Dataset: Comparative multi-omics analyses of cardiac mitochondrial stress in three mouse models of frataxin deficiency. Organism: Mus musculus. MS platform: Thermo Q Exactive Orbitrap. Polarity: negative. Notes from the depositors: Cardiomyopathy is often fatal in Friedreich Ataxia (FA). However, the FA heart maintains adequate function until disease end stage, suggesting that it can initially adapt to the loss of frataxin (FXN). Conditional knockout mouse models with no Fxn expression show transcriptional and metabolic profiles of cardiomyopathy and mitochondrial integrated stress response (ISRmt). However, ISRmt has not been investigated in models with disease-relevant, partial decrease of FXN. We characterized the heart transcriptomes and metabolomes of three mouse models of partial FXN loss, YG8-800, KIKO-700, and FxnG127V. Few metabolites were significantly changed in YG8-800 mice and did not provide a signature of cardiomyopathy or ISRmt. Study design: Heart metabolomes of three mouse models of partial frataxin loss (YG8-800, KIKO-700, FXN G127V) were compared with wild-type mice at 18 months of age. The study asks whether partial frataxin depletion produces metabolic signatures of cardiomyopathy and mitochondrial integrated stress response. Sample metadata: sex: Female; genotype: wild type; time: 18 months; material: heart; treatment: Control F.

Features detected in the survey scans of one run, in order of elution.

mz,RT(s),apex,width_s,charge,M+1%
388.036,468,5.5e4,13,-,-
261.041,468,2.0e4,9,-,-
112.988,469,1.0e5,50,-,-
230.047,469,9.1e4,13,-,-
290.055,469,4.8e4,11,-,-
262.995,469,3.3e4,11,-,-
282.119,469,3.0e4,13,-,-
372.058,469,2.8e4,9,-,-
125.900,469,2.6e4,10,-,-
312.112,469,2.5e4,8,-,-
168.066,469,2.5e4,15,-,-
202.029,469,2.3e4,9,-,-
217.014,469,2.2e4,144,-,-
177.034,469,2.1e4,35,-,-
367.088,469,1.9e4,8,-,-
206.002,469,1.8e4,9,-,-
88.012,469,1.5e4,39,-,-
143.054,469,1.5e4,6,-,-
233.022,470,2.9e4,14,-,-
239.140,470,1.9e4,14,-,-
153.056,470,1.8e4,20,-,-
119.039,470,1.7e4,11,-,-
202.026,471,1.1e5,94,1,18
228.009,471,9.2e4,37,-,-
292.031,471,6.0e4,38,-,-
187.010,471,6.0e4,92,-,-
221.025,471,5.4e4,114,-,-
200.020,471,3.3e4,51,-,-
445.602,471,3.1e4,25,-,-
205.025,471,2.1e4,6,-,-
301.089,471,2.0e4,10,-,-
175.051,471,2.0e4,28,-,-
161.010,471,1.9e4,11,-,-
165.077,471,1.9e4,9,-,-
155.002,473,1.5e5,46,-,-
220.996,473,5.5e4,108,-,-
274.070,473,3.4e4,10,-,-
238.093,473,2.3e4,8,-,-
100.012,473,2.0e4,27,-,-
141.011,473,1.8e4,35,-,-
